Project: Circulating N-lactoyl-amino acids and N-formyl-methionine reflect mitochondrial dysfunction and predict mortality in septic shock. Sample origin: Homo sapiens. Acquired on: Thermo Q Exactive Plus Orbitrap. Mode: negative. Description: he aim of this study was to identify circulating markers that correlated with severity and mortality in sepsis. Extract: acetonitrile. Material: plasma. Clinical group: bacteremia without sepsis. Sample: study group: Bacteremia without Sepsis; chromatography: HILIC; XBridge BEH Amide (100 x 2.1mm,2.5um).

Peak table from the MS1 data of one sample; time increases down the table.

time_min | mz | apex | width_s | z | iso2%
6.79 | 140.960 | 4.6e4 | 6 | - | -
6.79 | 171.077 | 4.3e4 | 7 | - | -
6.81 | 96.960 | 9.3e5 | 17 | - | -
6.81 | 307.078 | 6.3e5 | 6 | 1 | -
6.81 | 205.035 | 5.0e5 | 14 | - | -
6.81 | 665.085 | 2.4e5 | 12 | 1 | -
6.81 | 122.022 | 1.5e5 | 12 | - | -
6.81 | 141.011 | 1.1e5 | 16 | - | -
6.81 | 238.093 | 7.4e4 | 289 | - | -
6.81 | 227.087 | 5.6e4 | 93 | - | -
6.81 | 141.074 | 4.2e4 | 9 | - | -
6.81 | 181.045 | 3.7e4 | 7 | - | -
6.81 | 157.087 | 3.4e4 | 13 | - | -
6.83 | 335.047 | 6.1e5 | 31 | 1 | -
6.83 | 627.138 | 1.5e5 | 8 | - | -
6.83 | 687.067 | 1.3e5 | 13 | 1 | -
6.83 | 149.009 | 1.2e5 | 13 | - | -
6.83 | 649.121 | 7.2e4 | 11 | - | -
6.83 | 725.015 | 6.7e4 | 13 | - | -
6.83 | 957.174 | 6.2e4 | 7 | - | -
6.83 | 527.023 | 5.8e4 | 7 | - | -
6.83 | 219.015 | 4.7e4 | 6 | - | -
6.83 | 538.015 | 4.5e4 | 5 | - | -
6.83 | 671.102 | 4.2e4 | 12 | - | -
6.83 | 235.046 | 4.0e4 | 11 | - | -
6.83 | 281.249 | 4.0e4 | 19 | - | -
6.83 | 639.094 | 3.4e4 | 13 | - | -
6.85 | 92.035 | 8.2e5 | 5 | - | -
6.85 | 433.015 | 3.9e5 | 19 | 1 | -
6.85 | 344.004 | 3.3e5 | 7 | - | -
6.85 | 305.063 | 2.4e5 | 5 | - | -
6.85 | 272.071 | 1.7e5 | 11 | - | -
6.85 | 515.018 | 1.1e5 | 17 | - | -
6.85 | 519.039 | 7.4e4 | 9 | - | -
6.85 | 191.108 | 7.3e4 | 7 | - | -
6.85 | 261.073 | 7.2e4 | 13 | - | -
6.85 | 731.031 | 6.9e4 | 14 | - | -
6.85 | 143.035 | 6.1e4 | 121 | - | -
6.85 | 158.993 | 5.9e4 | 7 | - | -
6.85 | 411.033 | 5.3e4 | 13 | - | -
6.85 | 175.025 | 4.6e4 | 18 | - | -
6.85 | 706.041 | 3.6e4 | 8 | - | -
6.85 | 704.037 | 3.5e4 | 10 | - | -
6.85 | 188.057 | 3.4e4 | 6 | - | -
6.85 | 207.014 | 3.3e4 | 12 | - | -
6.87 | 173.009 | 6.8e5 | 16 | - | -
6.87 | 449.153 | 5.6e5 | 6 | - | -
6.87 | 129.019 | 3.2e5 | 5 | 1 | -
6.87 | 190.036 | 3.1e5 | 15 | 1 | -
6.87 | 401.069 | 2.3e5 | 6 | - | -
6.87 | 209.030 | 1.4e5 | 13 | - | -
6.87 | 154.062 | 1.3e5 | 9 | - | -
6.87 | 117.016 | 1.3e5 | 41 | - | -
6.87 | 407.090 | 1.2e5 | 6 | - | -
6.87 | 314.054 | 1.1e5 | 14 | - | -
6.87 | 130.087 | 8.0e4 | 199 | - | -
6.87 | 224.073 | 7.7e4 | 6 | - | -
6.87 | 280.043 | 5.2e4 | 5 | - | -
6.87 | 190.932 | 4.4e4 | 7 | - | -
6.87 | 541.022 | 4.0e4 | 13 | - | -
6.87 | 159.030 | 3.7e4 | 469 | - | -
6.87 | 250.987 | 3.5e4 | 8 | - | -
6.89 | 530.030 | 5.2e4 | 9 | - | -
6.89 | 80.012 | 4.9e4 | 21 | - | -
6.89 | 74.033 | 3.2e4 | 53 | - | -
6.91 | 96.970 | 3.2e5 | 9 | - | -
6.91 | 348.999 | 2.5e5 | 29 | 1 | -
6.91 | 85.030 | 2.0e5 | 20 | - | -
6.91 | 294.994 | 1.5e5 | 11 | - | -
6.91 | 392.131 | 1.1e5 | 5 | - | -
6.91 | 373.003 | 8.5e4 | 65 | - | -
6.91 | 709.050 | 7.9e4 | 14 | - | -
6.91 | 473.008 | 6.5e4 | 21 | - | -
6.91 | 293.997 | 5.6e4 | 11 | - | -
6.91 | 158.989 | 5.2e4 | 79 | - | -
6.93 | 92.035 | 8.4e5 | 141 | - | -
6.93 | 147.030 | 3.2e5 | 86 | - | -
6.93 | 357.029 | 3.1e5 | 40 | 1 | -
6.93 | 115.004 | 1.6e5 | 40 | - | -
6.93 | 335.158 | 1.1e5 | 5 | - | -
6.93 | 122.025 | 8.6e4 | 226 | - | -
6.93 | 417.163 | 5.8e4 | 6 | - | -
6.93 | 174.013 | 5.0e4 | 16 | - | -
6.93 | 240.007 | 4.5e4 | 12 | - | -
6.93 | 538.980 | 4.3e4 | 17 | - | -
6.93 | 555.011 | 4.2e4 | 21 | - | -
6.93 | 236.988 | 4.0e4 | 14 | - | -
6.93 | 348.000 | 3.8e4 | 12 | - | -
6.93 | 236.023 | 3.4e4 | 16 | - | -
6.93 | 533.040 | 3.1e4 | 5 | - | -
6.95 | 439.032 | 1.4e5 | 37 | 1 | -
6.95 | 134.018 | 7.2e4 | 32 | - | -
6.95 | 368.986 | 6.9e4 | 37 | - | -
6.95 | 563.183 | 6.3e4 | 6 | - | -
6.95 | 503.162 | 5.8e4 | 7 | - | -
6.95 | 300.004 | 5.8e4 | 13 | - | -
6.95 | 196.976 | 4.7e4 | 6 | - | -
6.95 | 247.057 | 4.3e4 | 7 | - | -
6.95 | 162.049 | 3.7e4 | 65 | - | -
6.95 | 239.077 | 3.6e4 | 43 | - | -
6.97 | 293.135 | 1.8e5 | 11 | - | -
6.97 | 448.989 | 8.1e4 | 49 | - | -
6.97 | 299.156 | 7.4e4 | 10 | - | -
6.97 | 521.035 | 5.1e4 | 34 | - | -
6.97 | 123.902 | 4.8e4 | 221 | - | -
6.99 | 530.992 | 3.3e4 | 51 | - | -
7.01 | 296.038 | 3.1e5 | 21 | 1 | -
7.01 | 174.041 | 1.4e5 | 76 | - | -
7.01 | 253.032 | 1.3e5 | 16 | - | -
7.01 | 131.035 | 9.3e4 | 334 | - | -
7.01 | 199.170 | 5.6e4 | 293 | - | -
7.01 | 365.988 | 3.9e4 | 53 | - | -
7.01 | 84.951 | 3.7e4 | 118 | - | -
7.05 | 307.151 | 2.5e5 | 11 | 1 | -
7.05 | 343.003 | 1.4e5 | 25 | - | -
7.05 | 313.172 | 1.2e5 | 11 | - | -
7.05 | 145.014 | 6.7e4 | 68 | - | -
7.05 | 553.090 | 4.4e4 | 10 | - | -
7.05 | 191.056 | 4.2e4 | 69 | - | -
7.07 | 120.012 | 6.1e5 | 15 | - | -
7.07 | 195.051 | 5.7e5 | 114 | - | -
7.07 | 260.999 | 4.8e5 | 16 | 1 | 9
7.07 | 165.040 | 2.0e5 | 139 | - | -
7.07 | 300.991 | 1.5e5 | 18 | - | -
7.07 | 151.984 | 1.5e5 | 14 | - | -
7.07 | 240.015 | 8.8e4 | 15 | - | -
7.07 | 74.007 | 7.3e4 | 13 | - | -
7.07 | 200.945 | 6.7e4 | 65 | - | -
7.07 | 425.005 | 5.3e4 | 14 | - | -
7.07 | 276.973 | 4.8e4 | 18 | - | -
7.07 | 149.045 | 4.3e4 | 90 | - | -
7.07 | 575.071 | 4.2e4 | 14 | - | -
7.07 | 117.997 | 3.5e4 | 19 | - | -
7.07 | 591.037 | 3.5e4 | 11 | - | -
7.07 | 147.041 | 3.2e4 | 53 | - | -
7.09 | 320.062 | 9.1e4 | 6 | - | -
7.09 | 382.994 | 6.1e4 | 16 | - | -
7.09 | 118.942 | 5.8e4 | 74 | - | -
7.09 | 105.019 | 4.2e4 | 107 | - | -
7.09 | 358.976 | 3.2e4 | 42 | - | -
7.09 | 448.966 | 3.0e4 | 10 | - | -
7.11 | 100.986 | 2.6e5 | 286 | - | -
7.14 | 196.054 | 4.4e4 | 104 | - | -
7.16 | 155.046 | 1.1e5 | 106 | - | -
7.16 | 158.003 | 3.3e4 | 90 | - | -
7.18 | 135.030 | 4.1e5 | 129 | - | -
7.18 | 286.974 | 1.2e5 | 67 | - | -
7.18 | 202.120 | 5.0e4 | 9 | - | -
7.20 | 455.007 | 7.1e4 | 66 | - | -
7.20 | 352.946 | 4.5e4 | 65 | - | -
7.20 | 102.056 | 4.3e4 | 221 | - | -
7.22 | 154.062 | 5.3e5 | 21 | - | -
7.22 | 168.078 | 6.9e4 | 51 | - | -
7.22 | 221.060 | 3.7e4 | 15 | - | -
7.22 | 213.002 | 3.3e4 | 123 | - | -
7.24 | 163.025 | 6.9e4 | 110 | - | -
7.26 | 368.059 | 4.2e4 | 17 | - | -
7.26 | 126.905 | 4.0e4 | 155 | - | -
7.28 | 273.891 | 4.0e4 | 62 | - | -
7.31 | 160.025 | 7.8e4 | 56 | - | -
7.31 | 103.004 | 7.0e4 | 108 | - | -
7.33 | 114.980 | 5.7e4 | 296 | - | -
7.35 | 328.985 | 1.2e5 | 67 | - | -
7.35 | 270.943 | 5.6e4 | 68 | - | -
7.35 | 368.975 | 5.2e4 | 63 | - | -
7.35 | 410.987 | 5.1e4 | 67 | - | -
7.35 | 164.978 | 4.3e4 | 77 | - | -
7.39 | 100.946 | 5.1e4 | 94 | - | -
7.44 | 132.030 | 3.0e5 | 166 | - | -
7.44 | 286.917 | 3.5e4 | 65 | - | -
7.46 | 182.989 | 6.5e4 | 70 | - | -
7.46 | 274.141 | 5.3e4 | 9 | - | -
7.48 | 98.949 | 1.5e5 | 89 | - | -
7.52 | 204.971 | 2.2e5 | 69 | - | -
7.52 | 196.984 | 5.6e4 | 267 | - | -
7.52 | 665.215 | 5.2e4 | 8 | - | -
7.52 | 204.913 | 4.8e4 | 65 | - | -
7.52 | 368.919 | 3.2e4 | 62 | - | -
7.52 | 140.012 | 3.1e4 | 98 | - | -
7.54 | 246.981 | 3.1e5 | 70 | 1 | -
7.54 | 141.023 | 3.1e4 | 16 | - | -
7.59 | 182.032 | 4.1e5 | 122 | - | -
7.59 | 201.136 | 1.9e5 | 12 | 1 | -
7.61 | 215.033 | 3.7e4 | 80 | - | -
7.65 | 180.952 | 4.0e4 | 59 | - | -
7.65 | 141.011 | 3.1e4 | 18 | - | -
7.67 | 167.021 | 2.1e5 | 108 | 1 | -
7.67 | 305.023 | 8.8e4 | 68 | - | -
7.69 | 263.013 | 1.4e5 | 70 | - | -
7.69 | 220.945 | 1.2e5 | 69 | - | -
7.72 | 302.948 | 6.9e4 | 58 | - | -
7.72 | 344.959 | 5.8e4 | 65 | - | -
7.72 | 255.881 | 3.1e4 | 58 | - | -
7.76 | 139.026 | 5.2e4 | 103 | - | -
7.80 | 183.016 | 7.4e4 | 112 | - | -
7.83 | 188.939 | 3.2e4 | 64 | - | -
7.85 | 262.955 | 1.3e5 | 64 | - | -
7.85 | 345.015 | 6.9e4 | 64 | - | -
7.85 | 116.960 | 3.4e4 | 118 | - | -
7.85 | 384.950 | 3.2e4 | 50 | - | -
7.87 | 446.965 | 3.0e4 | 42 | - | -
7.89 | 200.955 | 4.5e4 | 46 | - | -
7.91 | 116.929 | 6.3e5 | 50 | - | -
7.91 | 181.010 | 6.1e5 | 295 | - | -
7.91 | 282.958 | 1.7e5 | 44 | - | -
7.91 | 72.993 | 9.7e4 | 497 | - | -
7.91 | 278.987 | 3.4e4 | 69 | - | -
7.93 | 94.981 | 6.1e5 | 63 | - | -
7.93 | 200.986 | 8.7e4 | 69 | - | -
7.93 | 364.961 | 8.6e4 | 43 | - | -
7.93 | 380.935 | 4.9e4 | 39 | - | -
7.93 | 295.005 | 3.3e4 | 67 | - | -
7.96 | 298.932 | 8.8e4 | 35 | - | -
8.02 | 187.120 | 6.8e4 | 14 | - | -
8.04 | 359.093 | 7.8e4 | 11 | - | -
8.04 | 419.114 | 6.5e4 | 16 | - | -
8.04 | 178.059 | 5.8e4 | 14 | - | -
8.04 | 391.041 | 4.2e4 | 17 | - | -
8.04 | 397.048 | 4.0e4 | 10 | - | -
8.04 | 317.083 | 3.6e4 | 17 | - | -
8.06 | 195.086 | 3.5e5 | 14 | 1 | -
8.06 | 277.090 | 2.2e5 | 15 | - | -
8.06 | 213.086 | 1.1e5 | 43 | - | -
8.06 | 375.067 | 1.1e5 | 14 | - | -
8.06 | 327.176 | 9.2e4 | 9 | - | -
8.06 | 467.175 | 4.8e4 | 11 | - | -
8.06 | 258.082 | 3.7e4 | 12 | - | -
8.06 | 299.074 | 3.7e4 | 14 | - | -
8.06 | 216.135 | 3.5e4 | 12 | - | -
8.06 | 487.178 | 3.5e4 | 16 | - | -
8.06 | 311.146 | 3.3e4 | 17 | - | -
8.06 | 413.023 | 3.1e4 | 17 | - | -
8.08 | 369.198 | 3.3e5 | 10 | 1 | -
8.08 | 305.048 | 2.1e5 | 24 | - | -
8.08 | 271.082 | 1.8e5 | 16 | - | -
8.08 | 347.216 | 1.2e5 | 10 | - | -
8.08 | 174.102 | 1.1e5 | 14 | - | -
8.08 | 156.078 | 8.6e4 | 12 | - | -
8.08 | 451.201 | 7.8e4 | 11 | - | -
8.08 | 171.075 | 5.2e4 | 25 | - | -
8.08 | 231.063 | 4.8e4 | 14 | - | -
8.08 | 235.079 | 4.0e4 | 10 | - | -
8.08 | 353.085 | 3.9e4 | 12 | - | -
8.08 | 385.172 | 3.4e4 | 10 | - | -
8.08 | 489.157 | 3.3e4 | 10 | - | -
8.10 | 293.064 | 2.5e5 | 16 | 1 | -
8.10 | 337.111 | 1.7e5 | 15 | - | -
8.10 | 521.328 | 4.5e4 | 7 | - | -
8.10 | 251.042 | 3.7e4 | 36 | - | -
8.10 | 211.060 | 3.6e4 | 14 | - | -
8.12 | 91.030 | 2.2e5 | 39 | - | -
8.12 | 189.125 | 8.0e4 | 9 | - | -
8.12 | 309.037 | 3.2e4 | 16 | - | -
8.14 | 145.062 | 4.2e5 | 87 | 1 | -
8.14 | 118.051 | 9.0e4 | 84 | - | -
8.14 | 145.092 | 8.6e4 | 6 | - | -
8.14 | 146.966 | 3.9e4 | 27 | - | -
8.14 | 120.057 | 3.5e4 | 295 | - | -
8.14 | 193.035 | 3.0e4 | 69 | - | -
8.16 | 159.114 | 9.3e5 | 10 | 1 | -
8.16 | 154.062 | 6.4e5 | 65 | 1 | 3
8.16 | 341.192 | 2.1e5 | 11 | 1 | -
8.16 | 313.090 | 1.1e5 | 12 | - | -
8.16 | 325.162 | 1.1e5 | 12 | - | -
8.16 | 104.036 | 8.1e4 | 90 | - | -
8.16 | 299.170 | 7.9e4 | 19 | - | -
8.16 | 331.100 | 6.6e4 | 12 | - | -
8.16 | 230.076 | 5.0e4 | 14 | - | -
8.16 | 197.093 | 4.6e4 | 26 | - | -
8.16 | 333.079 | 4.4e4 | 11 | - | -
8.16 | 184.995 | 3.4e4 | 22 | - | -
8.16 | 132.080 | 3.1e4 | 17 | - | -
8.18 | 319.064 | 8.4e5 | 15 | 1 | 7
8.18 | 119.035 | 6.4e5 | 116 | - | -
8.18 | 293.176 | 1.7e5 | 297 | - | -
8.18 | 309.105 | 5.4e4 | 19 | - | -
8.18 | 361.111 | 4.5e4 | 14 | - | -
8.18 | 333.066 | 3.6e4 | 19 | - | -
8.18 | 201.027 | 3.3e4 | 70 | - | -
8.20 | 185.091 | 2.2e5 | 16 | - | -
8.20 | 107.046 | 1.6e5 | 92 | - | -
8.20 | 82.954 | 1.0e5 | 120 | - | -
8.20 | 267.094 | 9.9e4 | 17 | - | -
8.20 | 423.195 | 4.9e4 | 10 | - | -
8.20 | 331.182 | 4.5e4 | 14 | - | -
8.20 | 221.031 | 3.5e4 | 43 | - | -
8.20 | 178.072 | 3.1e4 | 30 | - | -
8.22 | 313.186 | 1.7e5 | 14 | - | -
8.22 | 265.057 | 1.5e5 | 19 | - | -
8.22 | 229.081 | 6.8e4 | 17 | - | -
8.22 | 347.060 | 6.2e4 | 19 | - | -
8.22 | 397.042 | 4.1e4 | 19 | - | -
8.22 | 241.086 | 4.1e4 | 16 | - | -
8.22 | 122.036 | 4.0e4 | 232 | - | -
8.24 | 227.101 | 2.8e5 | 27 | 1 | -
8.24 | 243.075 | 4.2e4 | 19 | - | -
8.24 | 247.166 | 4.2e4 | 10 | - | -
8.24 | 349.097 | 3.9e4 | 20 | - | -
8.24 | 294.179 | 3.5e4 | 215 | - | -
8.24 | 203.057 | 3.4e4 | 22 | - | -
8.24 | 115.921 | 3.0e4 | 22 | - | -
8.26 | 411.043 | 4.2e4 | 179 | - | -
8.26 | 95.980 | 4.0e4 | 223 | - | -
8.31 | 136.033 | 7.1e5 | 97 | - | -
8.31 | 161.093 | 3.8e4 | 21 | - | -
8.35 | 191.011 | 3.3e4 | 35 | - | -
8.37 | 433.026 | 3.2e4 | 44 | - | -
8.50 | 118.952 | 4.3e4 | 202 | - | -
8.56 | 286.974 | 6.3e4 | 168 | - | -
8.65 | 91.030 | 2.1e5 | 58 | - | -
8.67 | 114.936 | 5.7e4 | 276 | - | -
8.75 | 239.872 | 5.2e4 | 138 | - | -
8.82 | 191.011 | 6.2e4 | 27 | - | -
8.86 | 119.035 | 6.2e5 | 9 | - | -
8.86 | 236.870 | 5.1e4 | 134 | - | -
8.86 | 276.950 | 3.5e4 | 244 | - | -
8.88 | 165.019 | 6.1e4 | 351 | - | -
8.90 | 343.967 | 3.6e4 | 51 | - | -
8.99 | 119.035 | 6.9e5 | 112 | - | -
8.99 | 427.001 | 4.0e4 | 51 | - | -
9.01 | 508.001 | 9.3e4 | 69 | - | -
9.01 | 465.991 | 6.7e4 | 64 | - | -
9.05 | 343.978 | 9.9e4 | 49 | - | -
9.05 | 191.013 | 6.9e4 | 45 | - | -
9.05 | 688.997 | 6.0e4 | 36 | 1 | -
9.05 | 344.023 | 4.2e4 | 50 | - | -
9.05 | 464.958 | 3.0e4 | 67 | - | -
9.07 | 111.009 | 6.3e5 | 82 | 1 | -
9.07 | 294.994 | 1.0e5 | 37 | - | -
9.07 | 710.979 | 6.3e4 | 36 | 1 | -
9.07 | 103.921 | 3.5e4 | 40 | - | -
9.07 | 625.971 | 3.3e4 | 54 | - | -
9.09 | 425.998 | 2.4e5 | 65 | - | -
9.09 | 200.986 | 1.8e5 | 110 | 1 | -
9.09 | 461.965 | 1.0e5 | 65 | - | -
9.09 | 300.005 | 5.6e4 | 45 | - | -
9.09 | 590.005 | 4.4e4 | 62 | - | -
9.09 | 86.001 | 3.0e4 | 45 | - | -
9.11 | 88.988 | 2.5e5 | 102 | - | -
9.11 | 523.975 | 3.2e4 | 59 | - | -
9.13 | 273.891 | 1.1e5 | 69 | - | -
9.16 | 346.000 | 3.3e5 | 50 | - | -
9.16 | 344.017 | 1.2e5 | 54 | - | -
9.16 | 191.029 | 8.4e4 | 71 | - | -
9.18 | 190.036 | 2.4e5 | 67 | - | -
9.18 | 463.954 | 1.5e5 | 56 | - | -
9.18 | 343.004 | 1.1e5 | 53 | - | -
9.18 | 485.936 | 8.1e4 | 60 | - | -
9.18 | 477.939 | 3.2e4 | 58 | - | -
9.20 | 567.939 | 4.5e4 | 65 | - | -
9.33 | 583.913 | 3.7e4 | 65 | - | -
9.35 | 543.968 | 5.3e4 | 59 | - | -
9.65 | 91.030 | 2.0e5 | 55 | - | -
9.91 | 298.932 | 1.0e5 | 244 | - | -
9.95 | 172.950 | 3.0e4 | 120 | - | -
9.97 | 345.015 | 6.3e4 | 235 | - | -
10.00 | 78.959 | 4.1e5 | 343 | - | -
10.06 | 278.987 | 3.0e4 | 231 | - | -
10.11 | 282.958 | 1.8e5 | 258 | - | -
10.30 | 328.984 | 7.5e4 | 224 | - | -
10.48 | 364.961 | 7.7e4 | 255 | - | -
10.52 | 410.987 | 3.1e4 | 160 | - | -
10.54 | 380.935 | 5.4e4 | 243 | - | -
10.56 | 340.924 | 3.4e4 | 164 | - | -
10.59 | 122.025 | 6.0e4 | 9 | - | -
10.69 | 247.990 | 5.9e4 | 214 | - | -
10.69 | 344.959 | 4.3e4 | 210 | - | -
10.72 | 91.030 | 1.8e5 | 7 | - | -
10.72 | 278.001 | 4.9e4 | 213 | - | -
10.76 | 166.984 | 6.3e5 | 177 | 1 | -
10.85 | 91.030 | 1.7e5 | 14 | - | -
10.91 | 119.035 | 5.8e5 | 13 | - | -
10.91 | 387.026 | 3.5e4 | 234 | - | -
10.94 | 122.025 | 5.6e4 | 21 | - | -
11.04 | 122.025 | 5.1e4 | 5 | - | -
11.11 | 256.950 | 5.7e4 | 263 | - | -
11.13 | 260.976 | 2.1e5 | 269 | 1 | -
11.13 | 114.934 | 7.5e4 | 208 | - | -
11.13 | 122.025 | 6.0e4 | 5 | - | -
11.15 | 91.030 | 1.6e5 | 18 | - | -
11.18 | 278.932 | 5.6e4 | 202 | - | -
11.20 | 194.947 | 7.7e4 | 273 | - | -
11.22 | 305.023 | 9.8e4 | 253 | - | -
11.22 | 216.928 | 9.6e4 | 272 | - | -
11.22 | 446.964 | 3.3e4 | 157 | - | -
11.26 | 223.020 | 1.9e5 | 384 | 1 | -
11.26 | 122.025 | 5.8e4 | 7 | - | -
11.28 | 314.906 | 3.1e4 | 188 | - | -
11.35 | 178.973 | 5.2e5 | 284 | - | -
11.35 | 236.953 | 5.7e4 | 198 | - | -
11.39 | 119.035 | 6.0e5 | 121 | - | -
11.39 | 246.950 | 4.8e4 | 205 | - | -
11.44 | 174.947 | 3.4e5 | 309 | - | -
11.46 | 234.914 | 5.7e4 | 139 | - | -
11.46 | 118.927 | 4.4e4 | 155 | - | -
11.46 | 360.935 | 4.2e4 | 216 | - | -
11.48 | 195.906 | 2.7e5 | 96 | - | -
11.48 | 192.911 | 9.1e4 | 96 | - | -
11.48 | 273.883 | 5.8e4 | 92 | - | -
11.53 | 272.883 | 2.8e5 | 88 | - | -
